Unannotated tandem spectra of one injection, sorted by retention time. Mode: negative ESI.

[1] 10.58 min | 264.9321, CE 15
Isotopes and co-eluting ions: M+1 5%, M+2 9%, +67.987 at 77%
Strong (15-100%) at m/z 259.954 / 243.027 / 155.832 / 164.947 / 243.148 / 101.088 / 204.162 / 228.892 / 63.971 / 240.052.

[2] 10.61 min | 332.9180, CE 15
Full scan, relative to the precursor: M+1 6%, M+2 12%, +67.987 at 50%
Strong (15-100%) at m/z 205.016 / 138.031 / 257.063 / 215.142 / 137.036 / 112.986 / 288.844 / 225.034 / 106.924 / 221.023.

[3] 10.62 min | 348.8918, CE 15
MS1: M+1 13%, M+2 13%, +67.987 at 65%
Strong (15-100%) at m/z 112.987 / 194.936 / 268.257 / 52.077 / 100.934.

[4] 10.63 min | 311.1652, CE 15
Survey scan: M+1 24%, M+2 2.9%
Strong (15-100%) at m/z 311.166 / 183.012 / 197.028.
Weak (0-15%) at m/z 196.020 / 211.042 / 119.050 / 206.157 / 247.206 / 185.005 / 205.158.

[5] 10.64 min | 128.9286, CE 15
Strong (15-100%) at m/z 84.939.

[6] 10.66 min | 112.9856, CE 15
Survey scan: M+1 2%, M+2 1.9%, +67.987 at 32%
Strong (15-100%) at m/z 98.960 / 99.926 / 68.990 / 110.150 / 66.993 / 67.002 / 65.000 / 66.038 / 52.006 / 97.076.

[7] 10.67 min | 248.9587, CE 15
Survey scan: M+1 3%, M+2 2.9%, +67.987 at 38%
Strong (15-100%) at m/z 137.054 / 232.939 / 196.042 / 162.048 / 63.039 / 144.897 / 154.015.

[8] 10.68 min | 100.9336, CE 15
Strong (15-100%) at m/z 99.926.

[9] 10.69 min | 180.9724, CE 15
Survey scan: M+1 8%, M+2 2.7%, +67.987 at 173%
Strong (15-100%) at m/z 140.941 / 119.280 / 100.934 / 121.958.

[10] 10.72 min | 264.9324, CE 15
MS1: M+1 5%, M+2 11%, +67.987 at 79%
Strong (15-100%) at m/z 251.094 / 100.935 / 82.011 / 155.079 / 236.937 / 206.047 / 215.212 / 196.246.

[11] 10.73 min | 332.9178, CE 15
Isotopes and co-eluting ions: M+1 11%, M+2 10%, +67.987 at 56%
Strong (15-100%) at m/z 289.048 / 105.019 / 152.999 / 292.096 / 122.062 / 136.894 / 265.147 / 135.042 / 205.160.

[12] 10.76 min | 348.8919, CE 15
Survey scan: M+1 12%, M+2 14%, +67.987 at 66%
Strong (15-100%) at m/z 318.777 / 177.813 / 113.989 / 100.957 / 247.174 / 129.972 / 126.949 / 268.994 / 259.761 / 178.857.

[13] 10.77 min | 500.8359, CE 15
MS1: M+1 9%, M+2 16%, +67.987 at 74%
Strong (15-100%) at m/z 112.986 / 180.974 / 101.932 / 228.906 / 148.052 / 332.751.
Weak (0-15%) at m/z 264.949 / 192.938 / 372.084 / 138.893.

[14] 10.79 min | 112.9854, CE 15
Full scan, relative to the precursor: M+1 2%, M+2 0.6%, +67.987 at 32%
Strong (15-100%) at m/z 75.069 / 61.959 / 98.089 / 110.996 / 68.923 / 107.894 / 87.953 / 84.004 / 70.928 / 98.102.

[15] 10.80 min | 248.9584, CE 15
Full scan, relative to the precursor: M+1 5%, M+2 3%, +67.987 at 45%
Strong (15-100%) at m/z 136.075 / 56.991 / 85.055 / 197.044 / 205.157 / 170.932.

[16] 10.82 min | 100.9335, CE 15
Strong (15-100%) at m/z 83.932 / 66.604.

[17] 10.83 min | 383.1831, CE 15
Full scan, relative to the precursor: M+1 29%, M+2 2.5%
Strong (15-100%) at m/z 383.183 / 116.928 / 131.036 / 190.907 / 98.948 / 112.985 / 226.228 / 100.933 / 121.057 / 117.929.

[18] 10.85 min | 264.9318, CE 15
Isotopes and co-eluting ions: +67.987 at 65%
Strong (15-100%) at m/z 226.123 / 186.973 / 96.959 / 217.090 / 85.992 / 173.956 / 188.088 / 209.797 / 244.056 / 93.881.

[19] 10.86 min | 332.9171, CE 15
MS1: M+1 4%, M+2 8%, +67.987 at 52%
Strong (15-100%) at m/z 208.215 / 112.985 / 286.121 / 288.824 / 273.031 / 188.098 / 290.149 / 252.099 / 214.113 / 269.150.

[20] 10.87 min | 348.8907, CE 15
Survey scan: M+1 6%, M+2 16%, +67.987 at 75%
Strong (15-100%) at m/z 182.133 / 216.970 / 245.962 / 116.929 / 223.067 / 152.984 / 271.073 / 112.983 / 185.117 / 237.103.

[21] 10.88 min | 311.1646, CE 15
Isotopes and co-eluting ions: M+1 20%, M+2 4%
Strong (15-100%) at m/z 183.012 / 311.165 / 197.025.
Weak (0-15%) at m/z 184.021 / 184.015 / 119.050 / 166.043 / 184.011 / 205.154 / 187.134.

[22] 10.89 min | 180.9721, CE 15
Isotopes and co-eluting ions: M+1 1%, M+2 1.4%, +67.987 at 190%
Strong (15-100%) at m/z 102.553 / 107.955.

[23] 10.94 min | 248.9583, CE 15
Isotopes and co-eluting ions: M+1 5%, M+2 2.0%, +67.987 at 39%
Strong (15-100%) at m/z 234.109 / 147.044 / 190.953 / 89.036 / 156.055 / 205.128.

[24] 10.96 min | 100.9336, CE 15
Strong (15-100%) at m/z 56.956.

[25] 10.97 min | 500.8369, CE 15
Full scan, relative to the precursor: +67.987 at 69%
Strong (15-100%) at m/z 112.987 / 180.973 / 234.895 / 214.115 / 128.873 / 248.958 / 148.981 / 100.933 / 202.911.
Weak (0-15%) at m/z 136.907.

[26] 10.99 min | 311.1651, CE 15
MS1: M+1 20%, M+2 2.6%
Strong (15-100%) at m/z 311.165 / 183.011 / 119.050.
Weak (0-15%) at m/z 184.014 / 185.008 / 197.023 / 133.064 / 197.028 / 226.237 / 52.003.

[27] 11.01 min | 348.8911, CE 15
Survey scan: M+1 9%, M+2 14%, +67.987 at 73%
Strong (15-100%) at m/z 112.985 / 134.036 / 306.157 / 281.244 / 116.928 / 211.086 / 272.077 / 266.776 / 100.934.

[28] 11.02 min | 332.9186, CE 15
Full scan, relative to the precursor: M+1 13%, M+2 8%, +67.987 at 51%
Strong (15-100%) at m/z 251.128 / 157.953 / 208.880 / 112.983 / 211.095 / 213.990 / 109.060 / 101.939.

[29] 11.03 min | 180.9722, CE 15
Strong (15-100%) at m/z 97.931 / 108.023 / 119.050.

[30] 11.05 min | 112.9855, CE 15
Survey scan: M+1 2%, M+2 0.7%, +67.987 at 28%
Strong (15-100%) at m/z 65.020 / 107.065 / 76.001 / 110.881 / 78.957 / 58.906 / 67.040.

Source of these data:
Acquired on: Waters SYNAPT G2-S
